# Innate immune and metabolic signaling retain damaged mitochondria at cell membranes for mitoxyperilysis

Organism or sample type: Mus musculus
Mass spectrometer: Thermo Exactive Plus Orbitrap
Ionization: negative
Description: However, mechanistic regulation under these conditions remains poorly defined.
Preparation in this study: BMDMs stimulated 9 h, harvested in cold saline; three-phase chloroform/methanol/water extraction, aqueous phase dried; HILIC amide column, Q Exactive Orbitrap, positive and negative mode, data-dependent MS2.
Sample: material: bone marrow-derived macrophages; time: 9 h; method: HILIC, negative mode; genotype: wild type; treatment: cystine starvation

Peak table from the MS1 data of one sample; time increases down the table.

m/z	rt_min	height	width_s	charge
735.0287	18.71	3.3e5	7	-
656.9974	18.71	1.8e5	31	-
839.0088	18.71	1.1e5	19	-
60.0176	18.71	6.1e4	35	-
304.8832	18.71	4.4e4	28	-
244.1664	18.75	1.2e6	14	-
91.6326	18.75	5.7e5	21	-
478.9841	18.75	5.4e5	64	-
408.1727	18.75	4.9e5	9	-
140.9989	18.75	4.6e5	33	-
490.1754	18.75	3.0e5	12	-
572.1793	18.75	2.9e5	9	-
654.1830	18.75	2.2e5	9	-
268.0547	18.75	2.1e5	16	-
736.1867	18.75	1.8e5	9	-
826.5217	18.75	1.3e5	19	-
304.9660	18.75	8.8e4	17	-
390.0005	18.75	6.0e4	26	-
528.0660	18.75	4.7e4	14	-
505.7682	18.75	4.3e4	45	-
67.6220	18.75	3.9e4	33	-
261.0725	18.79	4.0e5	12	-
797.5465	18.79	2.3e5	17	-
283.0545	18.79	2.0e5	12	-
739.0018	18.83	1.6e5	38	-
821.0057	18.87	1.4e5	19	-
141.0418	18.87	1.2e5	50	-
673.9556	18.87	1.2e5	24	-
566.0435	18.87	6.3e4	24	-
247.0569	18.91	2.3e5	14	-
211.0835	18.91	2.0e5	9	-
423.1495	18.91	1.8e5	12	-
269.0389	18.91	1.6e5	9	-
744.0145	18.91	1.5e5	12	-
291.0208	18.91	1.5e5	9	-
229.0464	18.91	1.3e5	12	-
98.0247	18.91	1.2e5	9	-
292.0108	18.91	1.1e5	14	-
345.0103	18.91	5.5e4	43	-
614.0486	18.91	5.1e4	26	-
856.0068	18.91	4.7e4	9	-
341.1464	18.95	3.4e5	12	-
140.9729	18.95	2.5e5	33	-
867.0229	18.95	1.9e5	42	-
504.9956	18.95	9.4e4	45	-
867.5239	18.95	4.4e4	14	-
140.9732	18.99	2.2e5	38	-
185.1117	18.99	1.8e5	194	-
141.0639	18.99	1.2e5	47	-
117.0192	18.99	4.0e4	19	-
310.9913	19.02	8.6e5	12	-
402.9945	19.02	7.9e5	10	-
726.9784	19.02	3.6e5	10	-
644.9740	19.02	3.3e5	10	-
113.0244	19.02	2.4e5	12	-
300.5021	19.02	1.6e5	9	-
560.9880	19.02	1.3e5	26	-
118.0510	19.02	1.0e5	21	-
141.0512	19.02	7.8e4	52	-
82.0031	19.06	3.1e5	24	-
553.1226	19.06	2.6e5	14	-
403.1333	19.06	2.3e5	12	-
236.0776	19.06	2.2e5	9	-
321.1303	19.06	1.8e5	21	-
480.9846	19.06	1.5e5	26	-
717.1320	19.06	1.5e5	12	-
329.0964	19.06	1.3e5	7	-
283.2640	19.06	1.0e5	33	-
485.0033	19.06	9.4e4	50	-
170.0435	19.06	4.5e4	29	-
329.5025	19.10	7.6e5	9	-
274.1517	19.10	4.9e5	17	-
471.1204	19.10	2.9e5	12	-
681.9978	19.10	2.5e5	9	-
635.1279	19.10	2.2e5	9	-
330.0044	19.10	1.4e5	9	-
492.9896	19.10	1.3e5	17	-
140.9990	19.14	2.9e5	31	-
356.1551	19.14	2.6e5	12	-
341.1089	19.14	2.0e5	17	-
284.1250	19.14	1.4e5	26	-
438.1580	19.14	1.3e5	10	-
221.0665	19.14	1.1e5	12	-
411.0994	19.14	1.1e5	12	-
520.1605	19.14	8.8e4	14	-
357.1414	19.14	8.4e4	10	-
447.9849	19.14	8.2e4	19	-
509.0210	19.18	1.4e5	33	-
642.9919	19.18	1.0e5	21	-
140.9829	19.18	7.7e4	19	-
702.0277	19.18	4.0e4	14	-
234.9756	19.22	2.4e5	40	-
741.0738	19.22	2.4e5	12	3
748.7372	19.22	1.7e5	12	-
179.0381	19.22	1.5e5	24	-
319.0943	19.22	1.2e5	36	-
586.0247	19.22	1.0e5	14	-
398.9817	19.22	9.5e4	24	-
140.9951	19.22	8.8e4	14	-
410.9872	19.22	8.8e4	21	-
